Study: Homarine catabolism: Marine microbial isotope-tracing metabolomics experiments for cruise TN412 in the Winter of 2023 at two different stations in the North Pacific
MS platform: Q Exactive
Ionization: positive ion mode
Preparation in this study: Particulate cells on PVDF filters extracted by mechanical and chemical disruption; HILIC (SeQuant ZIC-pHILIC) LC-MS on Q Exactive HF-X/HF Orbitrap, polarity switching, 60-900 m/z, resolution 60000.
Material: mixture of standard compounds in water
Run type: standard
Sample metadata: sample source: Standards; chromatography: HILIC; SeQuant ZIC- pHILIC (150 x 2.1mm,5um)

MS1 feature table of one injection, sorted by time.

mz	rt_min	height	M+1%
294.988	11.67	4.4e4	-
269.055	11.67	4.1e4	-
314.033	11.67	4.0e4	-
246.091	11.67	3.8e4	-
138.066	11.67	2.7e4	-
232.102	11.68	6.9e4	-
270.049	11.68	3.5e4	-
377.080	11.68	2.9e4	-
483.162	11.68	2.6e4	-
124.087	11.70	1.6e5	-
113.071	11.70	5.8e4	-
269.933	11.70	3.4e4	-
112.051	11.70	3.3e4	-
363.937	11.70	2.6e4	-
112.421	11.70	2.6e4	-
429.939	11.70	2.3e4	-
245.107	11.71	6.1e4	-
60.058	11.71	5.9e4	-
203.961	11.71	5.7e4	-
84.045	11.71	2.7e4	-
169.122	11.73	2.6e4	-
181.122	11.73	2.5e4	-
481.908	11.74	3.1e4	-
160.097	11.74	3.0e4	-
362.984	11.74	2.8e4	-
213.094	11.74	2.7e4	-
190.050	11.74	2.4e4	-
326.907	11.76	5.0e4	-
348.889	11.76	2.9e4	-
131.057	11.78	4.0e4	-
158.081	11.79	3.2e4	-
297.960	11.79	2.9e4	-
388.026	11.81	2.6e4	-
366.044	11.84	3.0e4	-
133.061	11.84	2.5e4	-
370.046	11.85	1.1e5	-
338.994	11.85	3.9e4	-
121.063	11.85	3.6e4	-
356.989	11.85	3.5e4	-
186.011	11.85	3.0e4	-
